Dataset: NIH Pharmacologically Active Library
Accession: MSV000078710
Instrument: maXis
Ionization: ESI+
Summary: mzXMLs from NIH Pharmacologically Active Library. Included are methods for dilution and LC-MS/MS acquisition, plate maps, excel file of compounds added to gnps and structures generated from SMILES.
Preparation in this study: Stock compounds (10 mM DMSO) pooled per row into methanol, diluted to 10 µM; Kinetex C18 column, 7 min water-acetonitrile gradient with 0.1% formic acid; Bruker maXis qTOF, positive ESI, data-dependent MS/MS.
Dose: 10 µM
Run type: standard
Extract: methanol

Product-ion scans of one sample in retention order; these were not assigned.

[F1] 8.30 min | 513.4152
121.0628 = 151; 122.0979 = 128; 159.1200 = 108; 161.1298 = 113; 179.1878 = 128;
256.2649 = 108; 257.7901 = 149; 273.8605 = 113; 316.1817 = 123; 336.8119 = 134;
348.2624 = 108; 440.3376 = 108; 473.8799 = 108; 495.4137 = 123; 496.2513 = 121;
503.6071 = 136; 511.3784 = 123; 513.4175 = 1000

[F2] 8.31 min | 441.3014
138.8448 = 726; 140.9965 = 887; 146.1065 = 709; 163.1470 = 790; 184.0046 = 774;
184.8939 = 1000; 207.2122 = 839; 210.1881 = 774; 213.1677 = 855; 229.1811 = 790;
231.1528 = 822; 244.9327 = 742; 283.2340 = 758; 312.2726 = 871; 365.2528 = 774;
379.1869 = 758; 439.3432 = 806; 439.3961 = 903

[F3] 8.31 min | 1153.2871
148.0689 = 176; 281.0480 = 165; 282.0528 = 145; 287.0060 = 159; 341.0116 = 139;
342.0211 = 165; 355.0685 = 152; 356.0673 = 220; 358.0666 = 240; 359.0301 = 132;
360.0414 = 132; 372.1191 = 187; 373.1020 = 207; 429.0937 = 181; 431.0802 = 143;
448.1135 = 161; 1151.2780 = 806; 1153.2810 = 1000

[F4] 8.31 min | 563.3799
123.0925 = 179; 136.1121 = 159; 138.0930 = 196; 172.0980 = 172; 173.1387 = 193;
184.8858 = 196; 294.8872 = 176; 313.2863 = 155; 345.0275 = 172; 379.9818 = 155;
397.2836 = 155; 462.2799 = 162; 521.3705 = 331; 522.3924 = 172; 525.4136 = 162;
554.2776 = 159; 561.3929 = 253; 563.3770 = 1000

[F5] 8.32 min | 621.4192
45.9379 = 100; 122.0942 = 143; 123.0417 = 94; 129.9927 = 100; 159.0045 = 104;
174.1195 = 107; 317.1166 = 104; 327.2081 = 96; 341.8334 = 98; 435.2862 = 98;
528.4443 = 92; 539.4449 = 113; 580.3508 = 192; 583.3538 = 100; 600.3192 = 109;
619.0916 = 94; 619.4241 = 164; 621.4185 = 1000

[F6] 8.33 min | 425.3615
130.0647 = 189; 145.1027 = 175; 161.1348 = 175; 191.1322 = 180; 197.1218 = 184;
198.1206 = 197; 262.0448 = 219; 281.0377 = 197; 289.1192 = 202; 293.8423 = 184;
310.0293 = 237; 313.2935 = 193; 322.2195 = 241; 342.1573 = 193; 393.3384 = 193;
412.8246 = 193; 422.3127 = 189; 425.3568 = 1000

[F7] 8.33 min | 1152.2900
149.0433 = 231; 221.0866 = 192; 223.0618 = 281; 225.0619 = 187; 267.0038 = 395;
281.0510 = 171; 282.0517 = 213; 283.0442 = 190; 285.0003 = 213; 342.0099 = 200;
355.0789 = 496; 356.0732 = 400; 357.0642 = 281; 358.0649 = 184; 371.1007 = 312;
372.0955 = 195; 446.1218 = 218; 1152.2742 = 1000

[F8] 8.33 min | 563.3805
133.0942 = 171; 133.1195 = 151; 233.2516 = 158; 236.1115 = 151; 261.0984 = 151;
277.1740 = 174; 281.2913 = 148; 305.3234 = 158; 331.1585 = 154; 361.4477 = 201;
513.8195 = 168; 516.3506 = 211; 517.9648 = 154; 521.3781 = 225; 523.8473 = 151;
560.7722 = 154; 561.4026 = 366; 563.3779 = 1000

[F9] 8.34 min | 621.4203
229.1490 = 185; 276.1246 = 132; 312.3095 = 143; 325.2238 = 124; 327.0713 = 160;
331.2563 = 121; 340.3580 = 228; 343.0746 = 236; 400.1331 = 141; 521.2495 = 152;
531.4638 = 126; 618.4193 = 185; 618.4557 = 267; 618.4841 = 157; 619.2255 = 143;
619.3837 = 194; 619.3958 = 250; 621.4191 = 1000

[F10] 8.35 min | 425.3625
129.0703 = 374; 159.1127 = 496; 172.9871 = 366; 175.1508 = 480; 188.0467 = 390;
188.1095 = 382; 202.1471 = 407; 217.0268 = 390; 236.0322 = 407; 249.1090 = 447;
271.7471 = 447; 296.1980 = 480; 322.2091 = 480; 338.2335 = 366; 386.1642 = 374;
393.2815 = 415; 423.1925 = 366; 423.3253 = 1000

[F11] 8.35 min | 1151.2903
147.0658 = 366; 223.0672 = 329; 224.0598 = 173; 281.0511 = 267; 283.0418 = 173;
283.0540 = 203; 285.0021 = 275; 299.0593 = 334; 341.0165 = 267; 355.0667 = 953;
357.0735 = 307; 359.0323 = 346; 372.0981 = 198; 415.0481 = 186; 429.0903 = 389;
430.0974 = 260; 431.0789 = 188; 1151.2772 = 1000

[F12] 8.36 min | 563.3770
111.1172 = 103; 114.0951 = 118; 142.1642 = 115; 188.0740 = 110; 194.1101 = 100;
239.8791 = 135; 258.2348 = 105; 314.1857 = 181; 359.3474 = 115; 360.3176 = 103;
372.3432 = 98; 457.3896 = 130; 507.4742 = 125; 520.3741 = 105; 548.2596 = 125;
559.4916 = 108; 561.3849 = 243; 563.3763 = 1000

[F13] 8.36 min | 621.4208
97.1027 = 201; 178.1239 = 201; 226.9422 = 176; 240.0918 = 172; 247.1840 = 183;
275.1172 = 278; 347.1866 = 215; 367.1881 = 172; 455.2043 = 218; 504.3122 = 162;
580.3579 = 204; 580.3958 = 169; 581.4765 = 187; 614.2440 = 257; 617.9243 = 180;
619.3463 = 162; 619.4017 = 317; 621.4179 = 1000

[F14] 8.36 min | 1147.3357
223.0645 = 151; 267.0002 = 307; 281.0478 = 318; 282.0502 = 181; 285.0128 = 301;
285.0367 = 171; 299.0624 = 150; 301.0610 = 164; 341.0175 = 146; 355.0714 = 1000;
356.0677 = 386; 357.0674 = 174; 359.0285 = 559; 371.0998 = 308; 372.1024 = 206;
373.0899 = 207; 429.0862 = 377; 430.0832 = 179

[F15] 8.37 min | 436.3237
324.1954 = 14; 350.2135 = 16; 351.2165 = 44; 352.2276 = 21; 364.2282 = 62;
365.2349 = 26; 378.2377 = 16; 379.2550 = 29; 380.2581 = 144; 381.2628 = 51;
382.2667 = 21; 404.2691 = 18; 406.2733 = 55; 407.2785 = 33; 420.2870 = 83;
421.2933 = 60; 422.2969 = 16; 436.3208 = 1000

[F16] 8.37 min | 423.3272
110.0269 = 34; 146.9814 = 33; 173.1285 = 34; 253.1303 = 34; 335.2061 = 48;
349.1364 = 38; 349.1996 = 35; 365.2520 = 36; 390.6949 = 33; 391.2652 = 111;
392.2586 = 82; 393.2758 = 88; 394.2726 = 46; 407.2964 = 251; 408.2983 = 62;
409.2969 = 33; 420.2995 = 33; 423.3261 = 1000

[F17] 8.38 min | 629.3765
136.1077 = 115; 190.9042 = 118; 200.1741 = 97; 213.1391 = 146; 225.0455 = 103;
259.9071 = 136; 266.9978 = 236; 313.1883 = 113; 401.3369 = 159; 430.1409 = 103;
437.2825 = 118; 457.6964 = 110; 466.4968 = 108; 535.3811 = 113; 591.4634 = 103;
627.3898 = 131; 627.8591 = 123; 629.3702 = 1000

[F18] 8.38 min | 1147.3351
223.0639 = 277; 225.0451 = 179; 227.0263 = 149; 281.0520 = 251; 285.0115 = 441;
299.0623 = 489; 341.0128 = 404; 355.0697 = 1000; 356.0683 = 522; 357.0659 = 485;
358.0707 = 170; 359.0281 = 583; 360.0274 = 149; 371.1048 = 771; 413.0437 = 153;
429.0900 = 410; 430.0929 = 354; 445.1249 = 314

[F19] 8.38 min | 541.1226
122.0923 = 384; 123.0397 = 375; 129.9878 = 393; 147.0695 = 518; 160.1211 = 393;
161.0189 = 384; 186.1494 = 598; 195.0125 = 437; 201.1665 = 384; 207.0322 = 393;
268.1959 = 402; 304.7365 = 384; 328.1382 = 402; 388.2401 = 393; 451.2937 = 402;
518.2466 = 607; 539.3789 = 384; 539.4329 = 1000

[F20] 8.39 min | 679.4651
107.0886 = 244; 211.1071 = 301; 260.2281 = 233; 327.0737 = 259; 372.0670 = 264;
383.1458 = 316; 439.2083 = 585; 458.2330 = 316; 495.2698 = 254; 496.8421 = 259;
533.3915 = 290; 536.7635 = 270; 558.4567 = 270; 567.3624 = 238; 607.3950 = 420;
658.4747 = 275; 677.4651 = 575; 679.4559 = 1000

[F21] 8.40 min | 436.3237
324.1953 = 21; 337.2065 = 12; 351.2193 = 54; 352.2237 = 18; 362.2168 = 12;
364.2246 = 39; 365.2318 = 26; 378.2419 = 13; 379.2501 = 14; 380.2576 = 179;
381.2609 = 49; 405.2604 = 18; 406.2736 = 63; 407.2816 = 14; 420.2885 = 121;
421.2955 = 60; 422.2981 = 36; 436.3217 = 1000

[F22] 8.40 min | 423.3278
134.0744 = 35; 170.1067 = 34; 189.0197 = 29; 233.7659 = 28; 264.1015 = 29;
274.7575 = 31; 308.2032 = 33; 336.2108 = 33; 351.2325 = 32; 352.2335 = 40;
365.2520 = 45; 377.3333 = 36; 379.2611 = 51; 391.2680 = 76; 393.2779 = 80;
407.2924 = 213; 408.3010 = 68; 423.3248 = 1000

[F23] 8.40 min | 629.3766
182.1897 = 53; 207.1754 = 55; 208.8086 = 60; 252.0485 = 65; 255.2213 = 51;
290.7293 = 57; 390.2465 = 57; 445.7466 = 52; 496.2654 = 51; 576.8450 = 64;
609.0807 = 63; 626.3687 = 71; 626.4268 = 51; 626.5032 = 51; 627.2008 = 58;
627.3604 = 137; 627.4023 = 65; 629.3732 = 1000

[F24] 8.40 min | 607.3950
225.0706 = 146; 317.8157 = 165; 327.0813 = 255; 357.2077 = 162; 383.1355 = 383;
436.1344 = 153; 439.1989 = 448; 440.2172 = 171; 495.2650 = 486; 496.2794 = 181;
546.3600 = 153; 567.4903 = 150; 601.9792 = 165; 603.4109 = 277; 604.0026 = 159;
604.4772 = 280; 605.0498 = 165; 605.4081 = 1000

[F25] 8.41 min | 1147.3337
147.0667 = 204; 149.0464 = 221; 223.0651 = 191; 267.0021 = 178; 281.0490 = 213;
285.0105 = 384; 299.0649 = 225; 300.0681 = 167; 341.0204 = 214; 343.0191 = 164;
355.0703 = 1000; 356.0729 = 515; 357.0662 = 143; 359.0334 = 359; 371.1057 = 339;
372.0961 = 156; 429.0937 = 402; 430.0894 = 189

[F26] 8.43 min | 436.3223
100.0987 = 185; 119.0718 = 254; 121.0980 = 190; 145.0117 = 216; 166.8567 = 194;
184.8951 = 190; 203.1784 = 194; 238.0423 = 190; 258.2795 = 216; 288.2504 = 220;
324.1877 = 224; 337.2057 = 185; 379.2260 = 207; 380.2708 = 306; 381.2558 = 220;
391.3046 = 207; 434.3421 = 198; 436.3222 = 1000

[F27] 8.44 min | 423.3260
100.0788 = 341; 157.1031 = 400; 172.9923 = 341; 184.8995 = 341; 199.0772 = 356;
242.2926 = 363; 279.1659 = 348; 281.1414 = 341; 306.7826 = 363; 365.2393 = 518;
366.2390 = 452; 369.1433 = 363; 381.2441 = 363; 396.2374 = 363; 407.2717 = 511;
408.2905 = 356; 421.2485 = 608; 423.3261 = 1000

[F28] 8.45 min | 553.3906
108.0847 = 269; 177.1555 = 126; 198.0982 = 140; 223.0610 = 135; 236.1696 = 143;
268.0880 = 148; 298.3503 = 140; 299.3470 = 146; 301.2923 = 143; 330.9594 = 137;
402.8409 = 129; 413.1806 = 135; 550.6188 = 242; 551.3378 = 390; 551.3698 = 157;
551.4405 = 135; 551.5634 = 132; 553.3846 = 1000

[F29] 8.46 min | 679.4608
97.0634 = 184; 122.0940 = 324; 137.1264 = 184; 207.1378 = 208; 214.1190 = 204;
233.1848 = 204; 250.0709 = 192; 283.2648 = 188; 335.1983 = 196; 398.0695 = 200;
496.2721 = 252; 533.8387 = 220; 551.3305 = 296; 551.3624 = 360; 642.8982 = 192;
647.9190 = 224; 663.4268 = 264; 679.4533 = 1000

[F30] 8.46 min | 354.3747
93.0757 = 404; 106.0652 = 375; 123.0815 = 433; 135.1179 = 365; 150.0981 = 365;
204.1070 = 539; 216.0982 = 452; 226.9480 = 394; 230.1615 = 394; 266.1850 = 414;
268.1694 = 490; 281.2012 = 394; 284.2901 = 365; 300.1534 = 423; 340.2534 = 471;
341.2744 = 365; 352.1248 = 365; 354.3771 = 1000

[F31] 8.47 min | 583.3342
110.0559 = 47; 129.9943 = 50; 141.0532 = 62; 179.0812 = 62; 189.1644 = 47;
221.1566 = 49; 239.1056 = 62; 243.0549 = 58; 262.9379 = 60; 275.2554 = 47;
297.1814 = 56; 329.3174 = 47; 418.2365 = 47; 542.4304 = 50; 581.3672 = 109;
581.4796 = 53; 581.7132 = 49; 583.3257 = 1000

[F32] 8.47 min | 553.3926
85.1214 = 142; 163.0199 = 145; 174.1274 = 142; 242.8440 = 132; 251.1514 = 147;
298.3456 = 331; 309.1187 = 116; 319.1328 = 137; 397.3390 = 121; 497.2892 = 145;
511.3884 = 207; 541.0407 = 129; 550.6262 = 176; 551.3562 = 349; 551.4144 = 176;
551.6299 = 251; 551.8249 = 134; 553.3895 = 1000

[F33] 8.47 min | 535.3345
111.0374 = 203; 147.0993 = 217; 172.8612 = 207; 212.2098 = 253; 231.2012 = 217;
251.0537 = 212; 255.8062 = 203; 277.1706 = 217; 281.0520 = 221; 287.1596 = 203;
296.2386 = 221; 318.7881 = 401; 339.1010 = 203; 409.7891 = 207; 436.3082 = 198;
533.3316 = 332; 533.8249 = 249; 535.3287 = 1000

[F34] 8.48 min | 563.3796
118.0185 = 156; 121.1022 = 162; 161.1322 = 153; 163.1444 = 168; 172.0875 = 168;
295.0614 = 156; 337.0943 = 285; 338.1005 = 194; 393.1593 = 279; 394.1613 = 182;
437.9810 = 147; 449.2173 = 659; 505.2814 = 338; 521.3693 = 247; 523.3799 = 194;
524.3926 = 156; 561.3943 = 238; 563.3769 = 1000

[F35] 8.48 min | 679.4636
118.0812 = 203; 122.0975 = 449; 192.1295 = 189; 199.0994 = 207; 216.9327 = 225;
251.1735 = 185; 255.2304 = 194; 307.9476 = 198; 414.2734 = 229; 439.1856 = 207;
439.2148 = 238; 495.2636 = 278; 552.3431 = 242; 617.8540 = 211; 660.9271 = 189;
676.4662 = 256; 677.4562 = 608; 679.4558 = 1000

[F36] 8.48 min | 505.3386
53.9694 = 331; 110.0998 = 278; 140.8242 = 325; 147.1195 = 272; 169.0929 = 331;
189.1698 = 302; 222.1166 = 266; 257.2247 = 308; 373.2303 = 284; 383.2437 = 331;
403.2322 = 456; 410.1034 = 272; 445.3466 = 290; 465.3099 = 396; 503.3027 = 337;
503.3391 = 461; 503.3999 = 373; 505.3334 = 1000

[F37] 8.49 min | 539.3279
123.0970 = 139; 128.9436 = 126; 129.9876 = 185; 154.0718 = 126; 163.0302 = 137;
202.1130 = 134; 206.0880 = 158; 252.8862 = 137; 263.2318 = 177; 282.2703 = 129;
350.2450 = 145; 441.2196 = 214; 442.2188 = 153; 496.4732 = 134; 497.2806 = 1000;
498.2714 = 491; 515.3683 = 131; 537.3206 = 263

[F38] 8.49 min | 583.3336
108.0793 = 242; 114.9854 = 232; 200.0950 = 237; 219.1782 = 227; 236.2431 = 227;
243.9371 = 298; 283.2877 = 293; 292.2513 = 227; 326.2944 = 252; 443.2746 = 252;
497.2781 = 894; 498.2900 = 449; 529.3829 = 283; 531.5098 = 278; 540.4296 = 333;
581.3674 = 763; 581.4773 = 606; 583.3300 = 1000

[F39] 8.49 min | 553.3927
137.1055 = 324; 145.1027 = 372; 199.0911 = 421; 245.1042 = 324; 256.2809 = 421;
261.2561 = 331; 271.2451 = 331; 285.2978 = 345; 288.9298 = 359; 297.1748 = 345;
299.0717 = 359; 328.3108 = 359; 402.0743 = 324; 501.8269 = 331; 550.6214 = 462;
551.3554 = 697; 551.4110 = 400; 553.3901 = 1000

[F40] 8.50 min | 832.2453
149.0408 = 297; 167.0585 = 327; 207.0387 = 241; 225.0387 = 346; 240.0910 = 395;
268.0130 = 229; 281.0504 = 432; 299.0644 = 542; 300.0621 = 474; 326.9670 = 229;
355.0688 = 1000; 356.0630 = 507; 356.0791 = 237; 356.0851 = 274; 401.9865 = 316;
415.0316 = 293; 416.0525 = 278; 489.0698 = 241

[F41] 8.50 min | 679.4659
113.8655 = 148; 160.9202 = 125; 162.1150 = 123; 184.8875 = 123; 217.1909 = 131;
240.9188 = 128; 312.3255 = 131; 327.0739 = 123; 338.0942 = 128; 340.3522 = 142;
343.0969 = 148; 383.1465 = 265; 391.2532 = 145; 439.2088 = 226; 527.3746 = 142;
607.4081 = 187; 677.4568 = 223; 679.4594 = 1000

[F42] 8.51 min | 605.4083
136.1168 = 470; 151.0726 = 460; 164.1426 = 490; 207.0319 = 460; 211.1010 = 490;
233.1544 = 570; 243.9402 = 490; 253.2313 = 440; 281.1579 = 550; 291.8908 = 760;
441.3157 = 490; 495.2323 = 480; 495.2633 = 440; 518.3909 = 560; 551.3334 = 440;
567.5798 = 450; 603.4204 = 600; 605.3997 = 1000

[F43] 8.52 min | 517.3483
123.1147 = 103; 149.1269 = 116; 159.1101 = 107; 251.0477 = 1000; 255.8416 = 103;
293.1231 = 107; 297.2916 = 112; 307.1106 = 450; 308.1102 = 213; 311.1204 = 112;
363.1702 = 304; 364.1660 = 145; 371.1650 = 130; 473.3091 = 121; 477.3130 = 154;
515.3602 = 123; 515.4034 = 157; 515.4343 = 257

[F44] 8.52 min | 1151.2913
149.0404 = 307; 223.0611 = 453; 281.0514 = 473; 285.0110 = 604; 299.0615 = 453;
300.0607 = 355; 301.0540 = 287; 341.0212 = 521; 355.0688 = 1000; 356.0734 = 653;
357.0675 = 433; 359.0254 = 381; 360.0255 = 310; 361.0263 = 324; 373.1022 = 381;
429.0843 = 304; 431.0863 = 264; 1151.2778 = 980

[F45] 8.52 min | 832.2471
77.0711 = 221; 103.8894 = 221; 149.0453 = 263; 207.0363 = 253; 216.9330 = 225;
221.0866 = 393; 225.0460 = 232; 239.0947 = 263; 268.9948 = 214; 281.0477 = 260;
285.0116 = 389; 299.0608 = 1000; 300.0655 = 347; 326.9686 = 239; 355.0687 = 358;
357.0773 = 249; 400.9930 = 411; 415.0381 = 533

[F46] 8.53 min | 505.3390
123.1169 = 170; 129.9945 = 178; 133.1047 = 166; 136.1169 = 195; 151.1510 = 203;
162.0965 = 216; 165.1335 = 212; 211.1242 = 170; 213.0953 = 183; 255.2212 = 183;
278.1360 = 228; 420.2950 = 191; 463.3175 = 187; 466.3202 = 199; 503.3108 = 199;
503.3655 = 191; 503.4149 = 237; 505.3343 = 1000

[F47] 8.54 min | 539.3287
74.0607 = 340; 121.0847 = 319; 151.0799 = 312; 177.1131 = 319; 184.8905 = 306;
213.1648 = 424; 262.1769 = 306; 282.2802 = 528; 314.2100 = 347; 320.9453 = 396;
385.1553 = 479; 441.2062 = 688; 497.2785 = 1000; 497.3708 = 326; 498.2737 = 438;
537.3376 = 326; 537.4172 = 694; 537.5302 = 340

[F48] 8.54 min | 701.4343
131.1656 = 94; 158.9694 = 107; 159.1049 = 83; 226.9471 = 98; 228.1403 = 152;
229.1390 = 94; 302.1496 = 89; 316.8580 = 83; 320.1509 = 141; 341.0280 = 81;
373.8728 = 116; 402.2498 = 105; 417.2156 = 81; 520.3092 = 83; 528.3254 = 134;
682.7896 = 81; 699.4634 = 105; 701.4274 = 1000

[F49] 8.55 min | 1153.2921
53.0087 = 152; 139.0864 = 141; 223.0669 = 209; 227.0409 = 162; 281.0497 = 207;
283.0565 = 175; 299.0599 = 202; 342.0195 = 168; 342.9995 = 285; 343.0121 = 131;
356.0681 = 173; 357.0639 = 259; 358.0646 = 178; 360.0294 = 202; 371.1040 = 154;
372.0969 = 131; 1151.2789 = 694; 1153.2795 = 1000

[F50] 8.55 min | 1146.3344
149.0448 = 213; 223.0633 = 278; 266.9982 = 211; 281.0535 = 298; 285.0097 = 537;
286.0078 = 167; 299.0612 = 487; 300.0618 = 178; 302.0615 = 169; 341.0168 = 184;
342.0194 = 177; 355.0695 = 1000; 356.0697 = 522; 357.0650 = 423; 359.0257 = 483;
371.0992 = 544; 429.0879 = 529; 430.0849 = 267

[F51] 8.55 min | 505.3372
133.0093 = 335; 136.1284 = 249; 139.1146 = 206; 145.0763 = 287; 184.8896 = 234;
185.1213 = 258; 187.1197 = 282; 190.1841 = 263; 253.1109 = 249; 273.1068 = 206;
350.7106 = 249; 466.3412 = 220; 467.3410 = 239; 468.3376 = 239; 502.3440 = 273;
503.3124 = 325; 503.4173 = 325; 505.3325 = 1000

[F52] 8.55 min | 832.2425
147.0601 = 207; 149.0451 = 612; 221.0885 = 447; 266.9961 = 240; 267.0226 = 191;
281.0512 = 329; 283.0577 = 286; 285.0191 = 290; 341.0115 = 349; 344.9773 = 194;
355.0691 = 1000; 356.0696 = 316; 359.0313 = 290; 400.9788 = 342; 415.0326 = 316;
429.1129 = 230; 489.0630 = 247; 830.6071 = 191

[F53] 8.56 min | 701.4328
129.9875 = 55; 143.1267 = 59; 150.0907 = 68; 226.9496 = 96; 228.1352 = 69;
237.0941 = 59; 275.1149 = 89; 291.3026 = 64; 302.1356 = 58; 357.0904 = 59;
528.3344 = 62; 603.3363 = 69; 605.4745 = 68; 613.3209 = 66; 623.7849 = 59;
699.3146 = 59; 699.4146 = 59; 701.4249 = 1000

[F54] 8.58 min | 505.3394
95.0833 = 231; 107.0904 = 247; 110.1039 = 263; 129.9807 = 220; 160.1132 = 312;
184.8929 = 301; 243.1221 = 220; 246.0771 = 247; 253.1836 = 215; 314.9017 = 242;
338.3171 = 231; 350.2037 = 263; 370.3636 = 231; 422.2143 = 220; 463.2814 = 242;
503.3552 = 328; 503.4275 = 285; 505.3326 = 1000

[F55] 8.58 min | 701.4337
58.9161 = 55; 107.9634 = 44; 117.0922 = 49; 158.9623 = 47; 166.9645 = 45;
189.1726 = 48; 193.0853 = 49; 209.1276 = 57; 243.1326 = 47; 309.1853 = 42;
341.8959 = 44; 398.7130 = 48; 416.1796 = 47; 417.2806 = 44; 643.4330 = 49;
699.4519 = 68; 699.4937 = 75; 701.4274 = 1000

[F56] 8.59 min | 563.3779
105.0693 = 188; 148.9858 = 188; 161.0691 = 212; 175.0847 = 212; 224.2039 = 192;
240.1378 = 208; 251.0380 = 180; 257.2343 = 200; 296.8419 = 188; 317.2017 = 192;
332.1335 = 200; 338.2258 = 231; 401.3840 = 220; 472.7758 = 220; 560.3824 = 180;
560.5237 = 239; 561.3915 = 588; 563.3764 = 1000

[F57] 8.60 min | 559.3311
138.0906 = 188; 174.0821 = 219; 175.0870 = 403; 176.0921 = 387; 187.0823 = 284;
190.1264 = 191; 226.1390 = 228; 229.0938 = 191; 241.1324 = 259; 243.1487 = 1000;
294.1902 = 222; 322.1801 = 209; 443.7438 = 191; 444.2524 = 191; 472.2976 = 384;
494.2684 = 188; 557.4237 = 234; 557.4566 = 300

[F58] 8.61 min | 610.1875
149.0422 = 525; 167.0546 = 237; 182.8886 = 212; 221.0870 = 438; 241.0874 = 241;
266.9974 = 285; 281.0491 = 343; 282.0506 = 318; 285.0086 = 927; 286.0121 = 219;
299.0624 = 511; 326.9646 = 208; 344.9832 = 226; 355.0709 = 686; 357.0655 = 383;
400.9828 = 234; 607.4130 = 241; 608.4198 = 1000

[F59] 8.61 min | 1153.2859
239.1005 = 187; 266.9973 = 152; 268.9952 = 133; 299.0631 = 159; 300.0684 = 229;
316.1428 = 131; 355.0652 = 253; 356.0648 = 211; 358.0666 = 205; 359.0796 = 163;
360.0379 = 118; 372.1060 = 183; 373.0988 = 124; 374.0944 = 135; 430.0957 = 229;
434.0788 = 144; 1151.2786 = 778; 1153.2830 = 1000

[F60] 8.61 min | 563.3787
175.0610 = 103; 175.0820 = 97; 187.0979 = 93; 199.1051 = 97; 227.0559 = 91;
322.1266 = 89; 329.2490 = 101; 330.3260 = 91; 346.2523 = 89; 395.4016 = 99;
439.2734 = 89; 485.1853 = 105; 488.2765 = 89; 521.3466 = 95; 561.3373 = 89;
561.3926 = 149; 561.4936 = 93; 563.3741 = 1000
